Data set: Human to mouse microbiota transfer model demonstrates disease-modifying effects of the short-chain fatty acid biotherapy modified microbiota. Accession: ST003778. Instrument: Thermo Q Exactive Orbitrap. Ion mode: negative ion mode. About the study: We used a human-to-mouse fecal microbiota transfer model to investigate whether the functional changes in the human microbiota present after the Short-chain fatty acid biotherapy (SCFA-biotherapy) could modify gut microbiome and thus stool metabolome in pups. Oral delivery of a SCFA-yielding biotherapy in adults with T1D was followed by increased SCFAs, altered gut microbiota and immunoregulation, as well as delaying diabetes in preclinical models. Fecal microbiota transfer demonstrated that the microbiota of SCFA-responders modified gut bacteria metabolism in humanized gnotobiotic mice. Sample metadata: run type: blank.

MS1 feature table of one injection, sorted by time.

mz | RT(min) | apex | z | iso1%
682.765 | 9.74 | 3.4e4 | - | -
207.953 | 9.75 | 3.3e4 | - | -
501.820 | 9.75 | 2.9e4 | - | -
436.843 | 9.77 | 3.8e4 | - | -
403.861 | 9.77 | 3.0e4 | - | -
1030.638 | 9.78 | 3.2e4 | - | -
197.938 | 9.80 | 3.1e4 | - | -
620.781 | 9.82 | 3.8e4 | - | -
198.099 | 9.83 | 3.8e4 | - | -
410.367 | 9.83 | 3.6e4 | - | -
100.998 | 9.83 | 3.0e4 | - | -
670.756 | 9.83 | 2.9e4 | - | -
98.025 | 9.85 | 3.3e4 | - | -
568.828 | 9.86 | 5.0e4 | - | -
428.859 | 9.86 | 4.4e4 | - | -
154.947 | 9.86 | 2.9e4 | - | -
390.870 | 9.88 | 4.3e4 | - | -
100.973 | 9.89 | 5.0e4 | - | -
100.992 | 9.89 | 4.9e4 | - | -
135.971 | 9.89 | 3.9e4 | - | -
215.056 | 9.89 | 2.9e4 | - | -
372.859 | 9.91 | 6.5e4 | - | -
220.179 | 9.91 | 2.9e4 | - | -
225.796 | 9.93 | 4.7e4 | - | -
757.739 | 9.94 | 3.7e4 | - | -
726.746 | 9.94 | 3.1e4 | - | -
186.114 | 9.94 | 2.9e4 | - | -
758.751 | 9.96 | 4.4e4 | - | -
410.866 | 9.96 | 4.0e4 | - | -
504.825 | 9.96 | 3.0e4 | - | -
152.072 | 9.96 | 3.0e4 | - | -
626.779 | 9.97 | 3.8e4 | - | -
257.239 | 9.97 | 3.5e4 | - | -
330.912 | 9.97 | 3.3e4 | - | -
253.119 | 9.99 | 3.2e4 | - | -
325.904 | 9.99 | 3.1e4 | - | -
169.928 | 9.99 | 2.9e4 | - | -
463.848 | 10.00 | 3.3e4 | - | -
147.030 | 10.00 | 2.9e4 | - | -
562.796 | 10.02 | 7.6e4 | - | -
